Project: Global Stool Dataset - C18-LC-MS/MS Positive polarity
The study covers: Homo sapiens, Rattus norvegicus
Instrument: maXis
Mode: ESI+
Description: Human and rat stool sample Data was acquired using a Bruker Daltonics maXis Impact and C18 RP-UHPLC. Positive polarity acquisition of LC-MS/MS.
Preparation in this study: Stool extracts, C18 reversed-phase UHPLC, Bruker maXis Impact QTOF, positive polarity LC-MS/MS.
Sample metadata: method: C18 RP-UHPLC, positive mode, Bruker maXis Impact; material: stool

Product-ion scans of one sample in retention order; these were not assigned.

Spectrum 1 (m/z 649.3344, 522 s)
217.0517 84
259.0986 49
316.1917 58
334.1449 164
335.1482 65
336.1614 152
338.1762 999
339.1783 163

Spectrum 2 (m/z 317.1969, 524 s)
112.0774 130
135.0456 999
136.0486 104
149.0609 43
168.1399 53
187.0760 60
194.1550 62
213.0919 55

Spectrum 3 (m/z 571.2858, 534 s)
112.0770 758
201.0560 999
202.0596 165
286.1454 442
331.0987 108
373.1116 123
444.1837 454
445.1884 137
486.1929 192
571.2838 449

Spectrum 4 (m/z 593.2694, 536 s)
149.1285 149
180.1036 302
193.1245 137
224.2012 178
301.1437 197
308.1270 629
369.2419 158
470.2697 179
591.3831 141
593.2674 999

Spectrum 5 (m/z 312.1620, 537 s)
103.0556 71
115.0550 62
131.0491 144
141.0708 615
142.0735 101
169.0659 999
170.0697 115
197.0611 209
199.0754 205
227.0710 366

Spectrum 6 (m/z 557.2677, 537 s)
112.0747 422
192.1022 432
201.0560 388
334.1447 770
338.1428 483
338.1781 833
345.1158 500
373.1079 557
472.1778 593
486.1946 999

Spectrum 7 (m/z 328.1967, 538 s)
103.0563 437
131.0517 999
132.0537 107
152.1082 61
161.0613 304
167.1316 73

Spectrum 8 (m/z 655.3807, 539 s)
131.0507 249
161.0609 395
162.0643 51
167.1317 139
227.1077 64
229.1236 57
255.1034 53
328.1939 999
329.1963 249
330.1993 46

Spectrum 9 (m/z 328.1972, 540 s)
103.0566 433
104.0590 41
131.0517 999
132.0540 97
152.1082 57
161.0615 277
167.1322 73

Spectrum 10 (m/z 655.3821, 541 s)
131.0497 240
135.0451 46
161.0610 399
167.1314 179
227.1067 71
229.1228 62
255.1031 42
328.1940 999
329.1970 236

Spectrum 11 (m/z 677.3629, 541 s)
161.0597 53
224.2044 51
328.1902 66
347.2259 135
348.2229 83
349.2337 54
350.1757 999
351.1772 244
351.2884 77
352.1873 60

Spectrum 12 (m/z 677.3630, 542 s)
328.1889 93
347.2182 196
348.1518 68
348.2228 86
349.2358 241
350.1754 999
350.2434 69
351.1768 308
351.2824 65
461.2065 65

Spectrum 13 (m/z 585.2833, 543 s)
99.0429 202
155.0704 999
157.0779 202
165.0873 202
173.0782 226
175.1124 199
180.1023 213
201.0538 292
359.2291 323
583.3803 289

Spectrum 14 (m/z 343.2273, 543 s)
94.0711 95
105.0713 85
120.0897 104
147.1146 100
149.1380 128
161.1324 95
177.1570 88
245.1499 123
310.1375 95
343.2256 999

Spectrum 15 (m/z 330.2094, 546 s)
98.0617 48
103.0557 65
131.0501 134
135.0452 999
136.0483 95
161.0599 44
208.1699 46
330.2088 115

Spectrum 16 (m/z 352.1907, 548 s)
93.0731 221
133.1055 198
145.1002 194
161.1288 359
163.1109 182
207.1368 237
241.1975 213
301.2155 270
311.1976 279
352.1913 999

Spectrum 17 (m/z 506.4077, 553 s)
104.1075 675
105.1100 69
132.1016 270
149.0923 41
159.1158 46
163.1073 41
192.0477 58
253.2069 45
341.2295 48
506.4076 999

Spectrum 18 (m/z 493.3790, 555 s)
258.1847 999
259.1872 220
276.1943 107

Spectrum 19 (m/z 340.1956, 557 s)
103.0556 320
112.0772 571
131.0508 999
132.0531 88
138.0926 210
161.0606 381
164.1084 335
178.1235 108
179.1315 515
340.1931 215

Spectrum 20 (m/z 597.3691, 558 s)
201.1129 81
258.1844 238
362.1750 999
363.1780 266
364.1823 47

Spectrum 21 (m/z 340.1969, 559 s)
103.0557 322
112.0771 666
131.0507 999
132.0535 91
138.0923 246
161.0603 350
164.1080 319
178.1234 87
179.1315 518
340.1927 221

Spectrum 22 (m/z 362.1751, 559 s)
131.0911 139
135.0654 106
135.0833 119
159.1133 107
200.0464 106
201.1122 520
219.1287 129
222.1289 103
338.1588 101
362.1759 999

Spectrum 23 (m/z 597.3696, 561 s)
112.0744 110
201.0557 286
227.0706 334
258.1836 229
286.1436 475
312.1622 179
361.2354 270
362.1740 999
362.2378 121
363.1764 300

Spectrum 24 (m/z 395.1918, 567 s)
95.0478 288
99.0452 358
107.0870 188
135.0426 152
141.0560 188
155.0709 999
192.0586 201
205.1100 180
343.2089 151
393.1579 152

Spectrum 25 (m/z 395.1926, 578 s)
95.0482 222
97.0650 244
99.0452 218
125.0646 190
127.0776 180
135.1185 254
141.0742 165
155.0706 999
163.1501 172
173.0795 236

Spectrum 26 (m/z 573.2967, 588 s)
112.0760 744
135.0440 721
192.1016 493
201.0533 479
312.1589 385
338.1375 379
460.2145 755
486.1923 999
487.1945 432
573.2990 497

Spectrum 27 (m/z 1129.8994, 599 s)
149.1324 44
195.1380 51
323.2740 68
341.2844 168
342.2870 50
359.2978 999
360.2986 370
361.3008 41

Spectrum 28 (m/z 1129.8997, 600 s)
149.1324 40
195.1377 44
323.2730 50
341.2847 146
342.2870 42
359.2971 999
360.2982 257

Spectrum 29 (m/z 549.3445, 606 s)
180.1017 147
229.1680 60
257.1652 999
258.1681 203

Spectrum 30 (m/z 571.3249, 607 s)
148.0743 256
155.0716 232
166.0862 229
202.0837 999
226.1052 212
315.1693 627
319.2255 253
327.1682 178
373.1021 219
571.3331 178
